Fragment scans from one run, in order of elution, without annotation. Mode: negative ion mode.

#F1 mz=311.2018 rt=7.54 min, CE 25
very strong (> 60 %):
174.9553	311.1984
medium (5–25 %):
143.8311	146.9601	149.0966	154.0830	205.9432

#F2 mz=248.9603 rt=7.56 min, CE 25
very strong (> 60 %):
112.9844

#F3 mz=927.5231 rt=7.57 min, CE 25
very strong (> 60 %):
859.5348
medium (5–25 %):
102.9555	154.1292	171.0053	179.0798	241.0115	281.2483	305.2471

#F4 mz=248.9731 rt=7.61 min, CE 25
very strong (> 60 %):
248.9731
weak (≤ 5 %):
112.9844

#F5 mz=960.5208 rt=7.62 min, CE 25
very strong (> 60 %):
112.9844
medium (5–25 %):
180.9723	299.6747
weak (≤ 5 %):
788.4051

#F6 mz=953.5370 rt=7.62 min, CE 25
very strong (> 60 %):
885.5474
medium (5–25 %):
112.9841	148.1038	152.9955	219.8935	241.0119	281.2489	305.2468	417.2408	447.8232	722.1743	745.3481

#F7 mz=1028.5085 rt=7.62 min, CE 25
very strong (> 60 %):
112.9843
strong (25–60 %):
97.4766
medium (5–25 %):
175.4912	357.8201	762.4805

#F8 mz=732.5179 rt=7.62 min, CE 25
very strong (> 60 %):
244.2213	249.0859	253.2175	625.1614	645.4663

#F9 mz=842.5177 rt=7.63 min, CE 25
very strong (> 60 %):
112.9846
medium (5–25 %):
75.9644	286.0345	624.8950	744.0359

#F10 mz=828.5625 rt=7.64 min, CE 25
very strong (> 60 %):
828.5615
strong (25–60 %):
241.0123	241.2165	288.2923
medium (5–25 %):
110.1006	129.8654	225.2336	377.2080	539.2593

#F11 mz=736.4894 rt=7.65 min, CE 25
very strong (> 60 %):
227.2016	241.2172	303.2325
strong (25–60 %):
253.2170	676.4935
medium (5–25 %):
213.1856	422.4093	424.2843	450.2654	452.2786	725.2579	736.4933

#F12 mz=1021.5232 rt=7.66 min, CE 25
very strong (> 60 %):
885.5490
strong (25–60 %):
581.1691
medium (5–25 %):
183.8228	241.0120	281.2491	315.0518	521.0164	946.0585

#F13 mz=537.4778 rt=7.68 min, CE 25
very strong (> 60 %):
83.0352	230.0345	352.1207	416.2595	420.8057

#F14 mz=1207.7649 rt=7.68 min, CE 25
very strong (> 60 %):
139.9696	291.0120	334.1097	477.2359	496.6848	555.1072	1185.7133

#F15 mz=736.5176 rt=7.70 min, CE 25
very strong (> 60 %):
227.2010	241.2176	676.4906
strong (25–60 %):
303.2335
medium (5–25 %):
213.1877	253.2175

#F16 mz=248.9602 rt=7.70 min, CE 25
very strong (> 60 %):
112.9843

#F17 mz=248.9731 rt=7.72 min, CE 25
very strong (> 60 %):
248.9730
weak (≤ 5 %):
112.9843

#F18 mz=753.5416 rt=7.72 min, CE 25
very strong (> 60 %):
241.2169	377.2097	666.5090
strong (25–60 %):
152.9949	288.2924
medium (5–25 %):
78.9575	395.2203	424.2851	753.5459
weak (≤ 5 %):
377.2570

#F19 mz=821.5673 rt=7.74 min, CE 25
very strong (> 60 %):
283.2662
strong (25–60 %):
327.2334
medium (5–25 %):
140.0098	152.9947	493.2957	581.1816

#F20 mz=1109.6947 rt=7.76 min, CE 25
very strong (> 60 %):
1063.6849
strong (25–60 %):
285.3147
medium (5–25 %):
78.0325	98.9653	113.0223	178.9863	482.0812

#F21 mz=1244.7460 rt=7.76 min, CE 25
very strong (> 60 %):
221.1542
strong (25–60 %):
182.8453	220.1460	692.3071	970.6007
medium (5–25 %):
261.2119

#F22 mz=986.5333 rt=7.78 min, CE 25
very strong (> 60 %):
112.9843
medium (5–25 %):
78.9298	91.9758	239.1298	371.0813	476.1219

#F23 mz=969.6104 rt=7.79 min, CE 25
very strong (> 60 %):
751.4412	969.6074
strong (25–60 %):
205.1599	533.2754
medium (5–25 %):
120.8491	156.9535	281.2492	316.8264	581.9927	696.1358

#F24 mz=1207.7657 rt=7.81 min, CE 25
very strong (> 60 %):
221.1541	277.1803	655.4223
strong (25–60 %):
112.9844	180.0796	205.1595	347.2202	437.2552	683.2438	709.4308
medium (5–25 %):
160.8614	220.1474	235.8882	257.1549	267.7535	724.0355

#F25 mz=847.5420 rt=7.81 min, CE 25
very strong (> 60 %):
309.2801	847.5468
strong (25–60 %):
327.2333
medium (5–25 %):
135.1517	214.9706	241.0097	832.8339

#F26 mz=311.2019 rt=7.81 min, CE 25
very strong (> 60 %):
311.1991
strong (25–60 %):
174.9552
medium (5–25 %):
93.9736	149.0965	230.1176	230.1398

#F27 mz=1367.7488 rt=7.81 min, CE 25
very strong (> 60 %):
115.9194	158.9746
strong (25–60 %):
100.9318
medium (5–25 %):
158.9064	294.0111	503.7882	624.4622	649.2022	1014.5001	1105.7708

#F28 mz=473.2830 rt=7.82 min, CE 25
very strong (> 60 %):
473.2818
weak (≤ 5 %):
88.0606	111.1267	212.2237

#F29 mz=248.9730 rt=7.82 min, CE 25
very strong (> 60 %):
248.9731
weak (≤ 5 %):
112.9843

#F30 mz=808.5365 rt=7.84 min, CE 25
very strong (> 60 %):
288.2924	740.5464
strong (25–60 %):
241.2170
medium (5–25 %):
152.9948	283.2653
weak (≤ 5 %):
419.2582	721.4819

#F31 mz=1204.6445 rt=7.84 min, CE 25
very strong (> 60 %):
112.9842
strong (25–60 %):
1022.6589
medium (5–25 %):
92.0937	101.0227	160.8215	161.0444	179.0551	221.0658	233.8131	619.6645	712.2951	939.4780	1044.6509

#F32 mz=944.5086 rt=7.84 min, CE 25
very strong (> 60 %):
288.2925	740.5478
medium (5–25 %):
112.9841	152.9948	241.2175
weak (≤ 5 %):
310.9516

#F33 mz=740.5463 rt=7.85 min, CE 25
very strong (> 60 %):
288.2925
strong (25–60 %):
241.2170	740.5462
medium (5–25 %):
152.9949

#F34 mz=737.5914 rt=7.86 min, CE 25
very strong (> 60 %):
529.5333	691.5858
strong (25–60 %):
89.0230	101.0231	301.2178	302.2202
medium (5–25 %):
113.0230	119.0335	143.0340	179.0553	255.2319	256.2363	257.2283	258.2312	266.2493	359.9673	453.2759
weak (≤ 5 %):
75.8980	111.9491	161.0452	196.0378	452.2791	481.5068

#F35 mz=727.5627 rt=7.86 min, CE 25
very strong (> 60 %):
727.5579
strong (25–60 %):
102.9406	210.2431	260.1659	387.7592	488.7056

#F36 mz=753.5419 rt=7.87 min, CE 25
very strong (> 60 %):
241.2170	377.2103	666.5112
strong (25–60 %):
152.9948	288.2930	395.2196
medium (5–25 %):
78.9568	424.2833	753.5391

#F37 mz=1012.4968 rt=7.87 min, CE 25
very strong (> 60 %):
740.5466
strong (25–60 %):
112.9841	288.2931
medium (5–25 %):
128.0642	130.1170	215.0498	241.2161	310.9539	536.4633	990.8394

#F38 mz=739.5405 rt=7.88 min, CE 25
very strong (> 60 %):
287.2863
strong (25–60 %):
241.2171	739.5400
medium (5–25 %):
152.9951

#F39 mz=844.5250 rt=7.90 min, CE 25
very strong (> 60 %):
115.9194	158.9747
medium (5–25 %):
100.9317	166.1242	177.8739	230.2846	669.3848

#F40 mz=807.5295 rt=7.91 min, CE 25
very strong (> 60 %):
287.2864	739.5399
strong (25–60 %):
241.2174
medium (5–25 %):
120.9482	134.8574	152.9951	209.8445	378.9695	537.7240

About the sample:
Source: Homo sapiens
Acquired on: Thermo Q Exactive Orbitrap
This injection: medium: DMEM with 10% fetal bovine serum; material: renal cancer cells; strain: RCC4; method: negative ion mode; genotype: STBD1 knockdown (shSTBD1); extract: methanol-chloroform lipid extraction
Dataset: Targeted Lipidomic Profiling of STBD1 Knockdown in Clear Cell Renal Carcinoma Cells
